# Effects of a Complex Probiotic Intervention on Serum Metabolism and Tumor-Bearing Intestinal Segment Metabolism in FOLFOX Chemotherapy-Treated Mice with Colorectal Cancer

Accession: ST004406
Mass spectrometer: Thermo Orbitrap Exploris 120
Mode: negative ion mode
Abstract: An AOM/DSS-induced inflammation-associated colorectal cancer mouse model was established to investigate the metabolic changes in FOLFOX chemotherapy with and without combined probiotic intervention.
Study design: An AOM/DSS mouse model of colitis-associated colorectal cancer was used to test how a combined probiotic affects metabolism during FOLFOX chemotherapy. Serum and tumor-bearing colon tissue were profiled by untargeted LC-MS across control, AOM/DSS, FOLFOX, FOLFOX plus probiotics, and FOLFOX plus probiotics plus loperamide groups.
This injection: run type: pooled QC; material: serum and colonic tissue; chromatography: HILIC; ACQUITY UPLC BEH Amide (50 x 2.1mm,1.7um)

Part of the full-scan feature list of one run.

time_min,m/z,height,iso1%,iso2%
1.27,837.671,1.8e5,-,-
1.27,766.666,1.6e5,-,-
1.27,157.027,1.5e5,-,-
1.27,496.992,1.4e5,-,-
1.27,515.325,1.3e5,-,-
1.27,331.478,1.3e5,-,-
1.28,695.996,4.5e5,-,-
1.28,783.003,4.1e5,-,-
1.28,873.338,3.6e5,-,-
1.28,659.329,1.8e5,-,-
1.28,639.665,1.6e5,-,-
1.28,678.328,1.6e5,-,-
1.28,623.993,1.4e5,-,-
1.28,622.662,1.3e5,-,-
1.28,764.670,1.2e5,-,-
1.28,295.050,9.8e4,-,-
1.29,257.077,5.3e5,-,-
1.29,839.001,5.0e5,117,-
1.29,293.054,3.3e5,-,-
1.29,977.347,2.3e5,-,-
1.29,836.338,1.4e5,-,-
1.29,623.329,1.2e5,-,-
1.29,1024.014,1.1e5,-,-
1.30,766.001,2.1e5,-,-
1.30,292.069,1.9e5,-,-
1.30,464.985,1.5e5,-,-
1.30,1047.352,1.3e5,-,-
1.30,323.089,1.1e5,-,-
1.30,931.506,1.1e5,-,-
1.30,695.662,1.1e5,-,-
1.30,121.944,9.8e4,-,-
1.31,658.664,1.8e5,-,-
1.31,1050.347,1.4e5,-,-
1.31,189.066,1.3e5,-,-
1.31,983.004,1.0e5,-,-
1.31,1102.519,9.1e4,-,-
1.32,1052.344,1.7e5,-,-
1.32,1019.006,1.3e5,-,-
1.32,732.496,1.2e5,-,-
1.32,182.949,1.0e5,-,-
1.34,1031.016,2.0e5,47,-
1.34,1092.761,9.3e4,-,-
1.34,1036.009,8.8e4,-,-
1.35,1158.018,1.9e5,-,-
1.35,1146.266,1.6e5,-,-
1.35,1143.768,1.3e5,-,-
1.35,889.508,1.3e5,-,-
1.35,1018.339,1.2e5,-,-
1.35,240.035,1.2e5,-,-
1.35,818.339,1.1e5,-,-
1.35,1025.512,1.0e5,-,-
1.35,963.008,9.6e4,-,-
1.36,729.500,2.2e5,-,-
1.36,1104.517,1.9e5,-,-
1.36,1170.270,1.6e5,-,-
1.36,1079.264,1.3e5,85,-
1.36,1157.020,1.3e5,-,-
1.36,920.501,1.2e5,-,-
1.36,810.539,1.2e5,-,-
1.36,1107.511,1.2e5,-,-
1.36,1172.017,1.0e5,-,-
1.37,945.256,3.1e5,-,-
1.37,904.757,2.1e5,-,-
1.37,1080.510,1.6e5,-,-
1.37,1037.008,1.3e5,-,-
1.37,947.337,1.2e5,-,-
1.37,934.252,1.2e5,-,-
1.37,678.994,1.1e5,-,-
1.37,1174.264,1.0e5,-,-
1.37,929.670,9.2e4,-,-
1.38,229.047,9.7e5,-,-
1.38,942.012,4.0e5,121,-
1.38,231.045,3.3e5,-,-
1.38,1185.018,1.7e5,-,-
1.38,837.259,1.2e5,-,-
1.39,946.505,5.6e5,-,-
1.39,1064.762,2.3e5,-,-
1.39,363.207,9.5e4,-,-
1.40,1052.012,8.1e5,-,-
1.40,1104.017,2.1e5,-,-
1.40,809.535,2.0e5,-,-
1.40,903.259,1.9e5,-,-
1.40,1081.011,1.4e5,-,-
1.40,1186.517,1.3e5,-,-
1.40,1143.270,1.2e5,-,-
1.40,518.278,1.2e5,-,-
1.40,811.535,9.4e4,-,-
1.40,1093.265,8.8e4,-,-
1.41,1017.342,4.0e5,-,-
1.42,1077.515,2.6e5,-,-
1.42,931.258,2.5e5,129,-
1.42,163.039,1.8e5,-,-
1.42,498.291,1.7e5,-,-
1.42,782.005,1.4e5,-,-
1.42,867.609,1.2e5,-,-
1.42,877.256,9.6e4,-,-
1.42,303.232,9.0e4,-,-
1.43,944.009,9.5e5,-,-
1.43,1051.346,6.0e5,-,-
1.43,496.295,2.9e5,-,-
